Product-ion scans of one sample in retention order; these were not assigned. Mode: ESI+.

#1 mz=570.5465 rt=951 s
121.0938 (4), 123.0047 (5), 135.0828 (8), 137.0944 (5), 158.2013 (4), 225.1275 (41), 254.2202 (19), 271.2248 (7), 272.2292 (100), 328.2946 (17), 496.5322 (14), 514.1026 (15), 552.5393 (4)

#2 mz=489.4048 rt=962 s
431.3594 (100), 447.4142 (6), 471.2998 (11), 472.3886 (8), 480.8395 (12), 489.4040 (18)

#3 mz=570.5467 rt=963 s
121.0733 (4), 123.0730 (5), 135.0650 (10), 137.0614 (5), 149.1088 (6), 207.1945 (4), 225.1973 (46), 254.3049 (22), 271.3231 (5), 272.2928 (100), 328.3439 (16), 496.5386 (14), 514.4471 (4)

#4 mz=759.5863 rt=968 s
184.0689 (100), 185.0375 (12), 281.0504 (12), 298.9490 (7), 310.6871 (5), 336.3755 (8), 355.1054 (10), 399.2093 (6), 431.1957 (6), 441.3552 (11), 481.3979 (5), 489.4721 (6), 502.4120 (11), 555.8560 (6), 570.6133 (59), 574.5825 (6), 601.3815 (5), 618.5426 (17), 619.8262 (16), 635.4300 (5), 640.5999 (12), 648.2713 (6), 670.7574 (10), 672.4138 (5), 673.5078 (7), 697.6846 (13), 699.4748 (11), 700.5194 (34), 701.3647 (45), 702.4423 (5), 724.4092 (12), 729.8096 (14), 741.6551 (23), 742.6721 (22), 750.0297 (5), 751.0804 (5)

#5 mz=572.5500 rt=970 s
121.0902 (5), 123.1062 (5), 135.0639 (11), 136.0945 (7), 137.0905 (6), 149.0826 (6), 163.1747 (4), 172.2120 (4), 225.1871 (46), 226.2338 (34), 254.3034 (18), 255.2923 (20), 272.3268 (91), 273.3214 (100), 274.3004 (11), 328.3820 (11), 329.3536 (19), 497.5676 (21), 515.5713 (4)

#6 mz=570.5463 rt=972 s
135.1254 (8), 137.1314 (5), 149.1352 (5), 151.1596 (4), 225.2183 (46), 226.2112 (9), 254.2937 (20), 255.2915 (4), 272.3104 (100), 273.3242 (20), 328.3258 (15), 496.6642 (11), 497.6023 (5)

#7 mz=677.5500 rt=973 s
184.0732 (100), 185.0769 (29), 186.0777 (14)

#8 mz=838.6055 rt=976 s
184.1601 (6), 653.6265 (7), 698.7200 (7), 756.6267 (4), 778.5917 (4), 779.6498 (11), 780.6083 (45), 802.0699 (5), 802.6793 (100), 803.6812 (6), 806.6814 (8), 820.4640 (5)

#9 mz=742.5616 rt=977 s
183.9853 (14), 597.4825 (4), 618.5103 (26), 619.4537 (100), 683.4214 (11)

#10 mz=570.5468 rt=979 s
123.0441 (4), 135.0380 (8), 137.1111 (6), 149.1519 (6), 225.1772 (45), 226.2505 (4), 254.2591 (21), 271.3281 (7), 272.2668 (100), 328.3089 (18), 496.5624 (12)

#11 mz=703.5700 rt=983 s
184.0606 (100), 185.0647 (30), 186.0583 (9), 684.6240 (6), 685.5677 (12)

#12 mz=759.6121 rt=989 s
184.1629 (58), 185.1491 (9), 281.2243 (6), 338.3564 (5), 429.1566 (7), 431.1707 (4), 461.8267 (13), 487.3953 (10), 488.4863 (6), 500.1904 (4), 502.4125 (11), 503.2982 (12), 504.2447 (9), 560.5023 (5), 574.6826 (12), 575.3802 (5), 576.5162 (51), 577.4141 (6), 597.5996 (7), 620.8879 (16), 621.4977 (11), 623.4691 (7), 635.6100 (6), 664.5364 (7), 677.7706 (5), 699.5986 (7), 700.5927 (100), 701.4872 (21), 715.6126 (27), 716.4362 (10), 724.6204 (11), 729.6509 (10), 741.2747 (12), 742.1094 (12)

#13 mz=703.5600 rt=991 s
184.0167 (100), 185.0110 (27), 186.0501 (12), 685.5426 (13)

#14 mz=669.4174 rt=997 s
385.2360 (4), 544.6210 (6), 545.7301 (9), 611.3436 (100), 611.9738 (4), 650.8478 (4), 651.6877 (17)

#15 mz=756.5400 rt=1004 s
184.0247 (100), 185.0076 (27), 185.9991 (8), 571.5169 (19), 615.4606 (5)

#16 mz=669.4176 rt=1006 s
227.2638 (10), 269.2343 (16), 293.1471 (12), 311.3811 (25), 315.1876 (11), 365.3438 (18), 368.2380 (24), 371.9219 (8), 385.3387 (14), 391.3694 (12), 401.4466 (14), 413.3870 (16), 433.2522 (9), 449.4550 (12), 456.5380 (12), 463.3715 (11), 528.4591 (9), 531.5466 (17), 541.1261 (9), 545.0666 (9), 562.6653 (8), 568.8911 (13), 579.1711 (27), 580.5076 (10), 581.8604 (10), 588.6463 (8), 595.4734 (9), 606.7625 (15), 607.5397 (23), 609.9583 (12), 611.3361 (100), 634.5519 (14), 637.5011 (12), 638.7695 (15), 651.6414 (52), 652.6368 (23)

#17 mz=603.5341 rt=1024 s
135.0517 (9), 149.0750 (6), 247.2396 (20), 265.2119 (100), 321.2510 (19), 529.4794 (15), 547.5768 (4)

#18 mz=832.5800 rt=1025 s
183.9715 (100), 184.9574 (26), 185.9572 (8), 750.5016 (13)

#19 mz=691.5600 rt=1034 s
184.0733 (100), 185.0769 (29), 186.0778 (13)

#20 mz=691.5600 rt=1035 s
184.0386 (100), 185.0371 (31), 186.0462 (11), 673.5802 (12)

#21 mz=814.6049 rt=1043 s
629.6198 (20), 631.5418 (5), 755.5204 (42), 756.6102 (100)

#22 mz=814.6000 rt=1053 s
627.5640 (12), 628.6475 (20), 629.5629 (100), 756.5901 (14)

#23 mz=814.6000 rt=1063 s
627.5861 (12), 628.6086 (17), 629.5847 (100), 673.5466 (12), 756.5987 (90)

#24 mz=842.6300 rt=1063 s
600.4117 (4), 657.5461 (6), 771.5143 (6), 782.6733 (5), 783.6386 (25), 784.6765 (90), 804.5634 (100), 805.6443 (35)

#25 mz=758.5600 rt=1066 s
184.0393 (100), 185.0274 (32), 186.0497 (11)

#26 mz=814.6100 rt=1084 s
184.0571 (8), 627.5978 (10), 628.7216 (19), 629.5979 (76), 673.5334 (10), 755.7602 (4), 756.5859 (100)

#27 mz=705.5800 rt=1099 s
184.0733 (100), 185.0769 (25), 186.0777 (10)

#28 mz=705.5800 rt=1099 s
184.0701 (100), 185.0776 (30), 186.0708 (11), 687.6615 (12)

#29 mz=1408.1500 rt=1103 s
703.5588 (89), 704.5471 (100), 705.5356 (22), 718.5613 (5), 886.5752 (60), 887.6055 (86), 888.6033 (21)

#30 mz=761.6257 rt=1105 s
184.0280 (86), 337.2496 (7), 431.1012 (8), 476.4847 (5), 506.9525 (4), 519.3112 (13), 521.3551 (7), 523.2379 (10), 592.4692 (5), 621.5659 (19), 648.2498 (9), 702.4956 (11), 703.5656 (58), 719.5163 (17), 730.2950 (7), 732.7038 (21), 743.6285 (100), 744.4214 (8)

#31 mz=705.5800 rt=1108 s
124.9996 (4), 184.0732 (100), 185.0768 (28), 186.0776 (11)

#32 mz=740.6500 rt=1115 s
184.0448 (100), 185.0158 (28), 186.0394 (10), 710.7242 (4), 722.6577 (15)

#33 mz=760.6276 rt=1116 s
146.9818 (11), 577.5630 (100), 701.5553 (38)

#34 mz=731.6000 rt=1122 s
184.0732 (100), 185.0769 (26), 186.0776 (10)

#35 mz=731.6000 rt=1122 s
184.0645 (100), 185.0577 (31), 186.1050 (10), 681.5652 (4), 682.2100 (21), 713.6141 (18)

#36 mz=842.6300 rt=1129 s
783.7358 (17), 784.6454 (100), 804.7078 (15)

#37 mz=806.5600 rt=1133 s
146.9818 (35), 184.0732 (44), 600.5068 (13), 601.5111 (6), 621.4847 (17), 622.4886 (100), 623.4920 (48), 746.4818 (42), 747.4843 (26), 806.5576 (15)

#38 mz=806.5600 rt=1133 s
622.5068 (15), 623.4907 (6), 745.7642 (13), 746.5566 (100), 747.4503 (33)

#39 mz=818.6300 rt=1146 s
184.0818 (16), 633.7780 (4), 677.6192 (7), 759.6422 (27), 760.5818 (100), 780.6076 (9)

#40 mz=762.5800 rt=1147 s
124.9996 (4), 184.0732 (100), 185.0770 (42), 186.0777 (46), 187.0811 (11)

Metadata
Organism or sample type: Homo sapiens
Mass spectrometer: LTQ Velos ETD
Preparation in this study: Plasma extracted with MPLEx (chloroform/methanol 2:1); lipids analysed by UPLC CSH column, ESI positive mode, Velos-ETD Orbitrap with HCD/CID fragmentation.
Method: LC-MS/MS lipidomics, positive mode
Material: blood plasma
Clinical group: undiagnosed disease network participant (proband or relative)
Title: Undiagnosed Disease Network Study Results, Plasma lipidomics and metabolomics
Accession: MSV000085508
